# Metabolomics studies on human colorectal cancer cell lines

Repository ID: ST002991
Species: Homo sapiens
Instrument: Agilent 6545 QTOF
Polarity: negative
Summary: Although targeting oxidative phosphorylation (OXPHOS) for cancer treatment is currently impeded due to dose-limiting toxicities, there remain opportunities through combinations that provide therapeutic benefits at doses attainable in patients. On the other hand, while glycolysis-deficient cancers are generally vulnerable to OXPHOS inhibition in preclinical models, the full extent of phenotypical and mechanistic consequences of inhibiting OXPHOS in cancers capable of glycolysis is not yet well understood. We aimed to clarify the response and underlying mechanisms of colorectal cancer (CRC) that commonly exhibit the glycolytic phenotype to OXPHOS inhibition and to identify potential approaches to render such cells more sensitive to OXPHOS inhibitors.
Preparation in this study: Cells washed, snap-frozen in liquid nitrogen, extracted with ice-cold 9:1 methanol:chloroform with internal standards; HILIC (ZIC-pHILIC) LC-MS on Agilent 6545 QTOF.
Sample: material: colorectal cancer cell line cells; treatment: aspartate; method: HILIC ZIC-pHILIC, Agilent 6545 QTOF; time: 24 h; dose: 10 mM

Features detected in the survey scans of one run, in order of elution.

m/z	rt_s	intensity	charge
242.981	1456	2.0e3	-
114.947	1457	4.2e3	-
1115.904	1458	4.8e3	1
270.907	1458	2.1e3	-
177.911	1458	4.2e3	-
1037.928	1459	4.3e3	-
270.888	1459	4.3e3	-
352.863	1460	2.6e3	-
189.032	1460	2.3e3	-
292.912	1462	5.0e3	-
174.900	1462	2.6e3	-
274.882	1462	8.2e3	-
159.908	1463	4.1e3	-
160.893	1463	2.2e3	-
199.954	1463	2.1e3	-
139.014	1463	2.0e3	-
326.035	1464	2.6e3	-
197.908	1464	2.4e3	-
484.904	1464	2.3e3	-
120.053	1466	4.7e3	-
956.971	1466	2.1e3	-
156.960	1467	3.7e3	-
197.975	1467	2.0e3	-
198.970	1468	6.1e3	-
313.951	1468	2.2e3	-
188.052	1469	1.9e3	-
388.914	1471	2.0e3	-
197.906	1472	2.3e3	-
257.923	1472	2.0e3	-
234.921	1473	3.4e3	-
112.951	1476	3.0e3	-
257.926	1476	2.3e3	-
352.097	1477	2.3e3	-
314.889	1477	1.9e3	-
407.924	1478	7.0e3	-
112.937	1478	5.8e3	-
292.897	1478	5.6e3	-
118.931	1478	3.4e3	-
326.031	1479	3.4e3	-
116.982	1485	1.9e3	-
137.987	1486	3.1e3	-
303.543	1486	2.0e3	-
326.051	1486	2.0e3	-
178.905	1486	1.9e3	-
249.992	1488	9.2e3	-
118.929	1488	2.1e3	-
350.881	1490	2.7e3	-
376.858	1490	2.5e3	-
159.908	1490	2.2e3	-
426.077	1490	2.2e3	-
603.985	1492	2.2e3	-
436.109	1493	3.1e3	-
233.039	1493	2.1e3	-
89.000	1494	1.9e3	-
139.001	1494	2.0e3	-
344.062	1496	2.4e3	-
254.918	1496	2.2e3	-
178.909	1496	2.0e3	-
335.042	1496	2.2e3	-
310.934	1498	2.7e3	-
603.985	1498	2.1e3	-
411.110	1499	2.1e3	-
336.900	1500	2.3e3	-
418.098	1502	3.5e3	-
257.924	1502	2.1e3	-
198.968	1502	6.9e3	-
249.992	1504	7.9e3	-
235.007	1504	2.4e3	-
189.031	1504	3.4e3	-
314.885	1504	2.7e3	-
145.098	1507	3.7e3	-
273.903	1507	3.2e3	-
388.912	1508	7.6e3	-
232.925	1508	5.6e3	-
486.900	1509	5.7e3	-
145.113	1509	2.1e3	-
120.972	1510	5.5e3	-
120.988	1510	4.0e3	-
426.076	1510	2.5e3	-
138.998	1510	2.0e3	-
198.960	1511	9.3e3	-
326.031	1511	3.5e3	-
188.998	1511	2.4e3	-
330.942	1512	2.1e3	-
249.992	1512	7.8e3	-
329.091	1512	2.6e3	-
147.029	1512	2.3e3	-
189.034	1512	2.2e3	-
268.009	1515	3.0e3	-
603.986	1515	1.9e3	-
273.903	1517	2.7e3	-
430.857	1517	2.0e3	-
566.839	1517	2.0e3	-
198.954	1519	8.8e3	-
78.978	1520	2.0e3	-
335.037	1520	2.0e3	-
329.924	1521	5.8e3	-
111.009	1521	2.8e3	-
426.081	1521	2.2e3	-
198.968	1522	6.2e3	-
